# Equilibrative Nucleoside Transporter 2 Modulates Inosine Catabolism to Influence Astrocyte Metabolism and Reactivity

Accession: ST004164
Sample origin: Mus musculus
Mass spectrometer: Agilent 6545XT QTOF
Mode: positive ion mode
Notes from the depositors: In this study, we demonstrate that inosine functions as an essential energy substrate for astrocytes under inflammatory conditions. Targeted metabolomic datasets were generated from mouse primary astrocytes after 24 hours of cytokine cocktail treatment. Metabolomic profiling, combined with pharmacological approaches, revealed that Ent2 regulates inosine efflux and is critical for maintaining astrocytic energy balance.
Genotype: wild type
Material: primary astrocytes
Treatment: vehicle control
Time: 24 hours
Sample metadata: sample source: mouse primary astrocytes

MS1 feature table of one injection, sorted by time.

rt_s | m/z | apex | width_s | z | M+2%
487 | 744.867 | 3.0e2 | 2 | - | -
487 | 109.064 | 4.1e2 | 5 | - | -
487 | 955.521 | 4.1e2 | 23 | - | -
487 | 783.606 | 3.8e2 | 8 | - | -
488 | 1071.834 | 7.4e2 | 21 | - | -
488 | 1071.207 | 6.1e2 | 21 | 2 | -
488 | 1071.083 | 3.4e2 | 7 | - | -
488 | 235.060 | 3.3e2 | 10 | - | -
488 | 955.186 | 1.3e3 | 20 | - | -
488 | 857.269 | 1.1e3 | 23 | 2 | -
488 | 714.475 | 8.5e2 | 18 | 3 | -
488 | 909.939 | 5.9e2 | 9 | - | -
488 | 782.879 | 4.0e2 | 4 | - | -
488 | 818.946 | 3.8e2 | 7 | - | -
489 | 1224.523 | 4.5e2 | 24 | - | -
489 | 819.048 | 4.4e2 | 9 | - | -
489 | 910.051 | 6.8e2 | 11 | - | -
489 | 1071.960 | 4.8e2 | 28 | - | -
489 | 1074.082 | 4.6e2 | 20 | 2 | -
489 | 953.299 | 3.8e2 | 12 | - | -
489 | 429.238 | 2.5e2 | 4 | - | -
490 | 957.515 | 6.1e2 | 11 | - | -
490 | 909.828 | 5.8e2 | 9 | - | -
490 | 783.423 | 4.1e2 | 14 | - | -
490 | 783.061 | 3.7e2 | 11 | - | -
490 | 859.369 | 2.9e2 | 4 | - | -
490 | 859.768 | 4.8e2 | 17 | - | -
490 | 129.102 | 4.1e2 | 5 | - | -
490 | 155.070 | 3.2e2 | 7 | - | -
491 | 819.248 | 4.3e2 | 5 | - | -
491 | 152.070 | 3.6e2 | 9 | - | -
491 | 910.163 | 6.7e2 | 2 | - | -
491 | 421.328 | 3.0e2 | 3 | - | -
491 | 1023.680 | 2.9e2 | 3 | - | -
492 | 91.054 | 5.0e2 | 292 | - | -
492 | 909.716 | 3.7e2 | 7 | - | -
492 | 375.097 | 3.2e2 | 24 | - | -
492 | 79.054 | 3.1e2 | 13 | - | -
493 | 957.629 | 4.4e2 | 19 | - | -
493 | 121.064 | 2.6e2 | 4 | - | -
